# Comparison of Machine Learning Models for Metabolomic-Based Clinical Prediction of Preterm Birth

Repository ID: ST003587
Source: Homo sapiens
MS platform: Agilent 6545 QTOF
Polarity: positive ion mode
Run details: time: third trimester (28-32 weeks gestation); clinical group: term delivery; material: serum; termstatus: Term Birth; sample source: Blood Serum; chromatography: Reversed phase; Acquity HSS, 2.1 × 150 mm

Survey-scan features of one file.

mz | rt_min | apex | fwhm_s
492.318 | 7.92 | 1.2e3 | 12
443.230 | 7.92 | 8.9e2 | 3
204.138 | 7.92 | 7.6e2 | 5
226.120 | 7.92 | 1.0e3 | 4
466.808 | 7.92 | 8.5e2 | 10
458.295 | 7.92 | 7.4e2 | 8
295.150 | 7.93 | 3.6e3 | 4
488.822 | 7.93 | 8.9e2 | 12
532.848 | 7.93 | 8.3e2 | 11
315.213 | 7.94 | 4.0e3 | 5
238.179 | 7.94 | 2.0e3 | 4
309.166 | 7.94 | 1.6e3 | 5
302.267 | 7.95 | 4.0e3 | 4
129.001 | 7.95 | 2.5e3 | 4
171.026 | 7.95 | 9.6e2 | 4
302.999 | 7.96 | 2.6e3 | 3
345.202 | 7.96 | 2.3e3 | 14
328.150 | 7.96 | 1.9e3 | 4
469.788 | 7.96 | 1.6e3 | 11
158.519 | 7.96 | 1.4e3 | 4
150.513 | 7.96 | 1.3e3 | 4
162.038 | 7.96 | 1.3e3 | 4
175.024 | 7.96 | 9.2e2 | 4
339.176 | 7.96 | 8.9e2 | 14
238.020 | 7.96 | 5.0e3 | 3
150.016 | 7.96 | 4.3e3 | 4
179.014 | 7.96 | 2.9e3 | 4
347.040 | 7.96 | 1.7e3 | 3
309.129 | 7.96 | 1.5e3 | 4
447.775 | 7.96 | 1.4e3 | 12
459.067 | 7.96 | 1.1e3 | 4
227.127 | 7.96 | 8.9e2 | 5
444.795 | 7.96 | 7.4e2 | 11
258.534 | 7.97 | 4.8e3 | 3
219.047 | 7.97 | 3.5e3 | 4
178.013 | 7.97 | 2.6e3 | 4
180.963 | 7.97 | 2.2e3 | 5
180.011 | 7.97 | 1.1e3 | 5
236.073 | 7.97 | 8.9e2 | 5
469.286 | 7.98 | 3.7e3 | 11
303.156 | 7.98 | 2.8e3 | 4
292.187 | 7.98 | 1.6e3 | 4
247.177 | 7.98 | 1.3e3 | 4
423.177 | 7.98 | 8.1e2 | 4
385.221 | 7.98 | 5.7e3 | 4
367.210 | 7.98 | 3.6e3 | 5
224.073 | 7.98 | 3.3e3 | 4
402.247 | 7.98 | 1.2e3 | 4
375.212 | 7.98 | 8.0e2 | 7
289.176 | 7.98 | 7.7e2 | 6
225.196 | 7.99 | 3.2e3 | 4
425.260 | 7.99 | 2.7e3 | 11
212.088 | 7.99 | 2.5e3 | 4
286.273 | 7.99 | 1.5e3 | 4
250.060 | 7.99 | 1.6e3 | 4
325.161 | 7.99 | 9.5e2 | 10
403.748 | 7.99 | 7.4e2 | 11
172.169 | 8.00 | 5.2e3 | 4
249.205 | 8.00 | 9.0e2 | 5
783.505 | 8.00 | 8.4e2 | 10
439.228 | 8.01 | 2.1e3 | 4
294.203 | 8.01 | 1.4e3 | 4
84.959 | 8.02 | 2.1e3 | 130
381.233 | 8.02 | 1.1e3 | 11
205.120 | 8.02 | 1.3e3 | 5
413.135 | 8.03 | 1.0e3 | 9
188.083 | 8.03 | 9.1e2 | 4
304.187 | 8.03 | 7.6e2 | 4
255.158 | 8.03 | 4.5e3 | 3
425.762 | 8.03 | 1.1e3 | 10
251.161 | 8.03 | 1.1e3 | 9
299.122 | 8.03 | 1.1e3 | 4
471.218 | 8.03 | 1.1e3 | 3
167.570 | 8.03 | 1.0e3 | 4
96.960 | 8.04 | 1.2e3 | 123
397.182 | 8.05 | 1.2e3 | 5
225.148 | 8.06 | 2.3e3 | 4
369.187 | 8.06 | 8.7e2 | 4
739.478 | 8.06 | 7.9e2 | 10
247.129 | 8.06 | 3.9e3 | 4
423.197 | 8.06 | 2.1e3 | 4
272.258 | 8.06 | 1.1e3 | 4
223.130 | 8.06 | 7.6e2 | 6
275.184 | 8.08 | 1.4e3 | 4
260.104 | 8.08 | 1.3e3 | 3
695.453 | 8.08 | 7.4e2 | 10
249.145 | 8.08 | 3.5e3 | 13
332.182 | 8.08 | 2.1e3 | 4
261.109 | 8.09 | 1.1e3 | 4
209.153 | 8.09 | 9.7e2 | 5
160.956 | 8.09 | 8.9e2 | 87
353.192 | 8.09 | 1.7e3 | 6
358.293 | 8.09 | 7.5e2 | 4
289.140 | 8.10 | 1.8e3 | 4
505.296 | 8.10 | 8.4e2 | 7
158.962 | 8.11 | 6.1e3 | 130
307.186 | 8.11 | 3.0e3 | 4
311.182 | 8.11 | 1.5e3 | 5
61.007 | 8.11 | 7.4e2 | 53
178.123 | 8.12 | 1.9e3 | 4
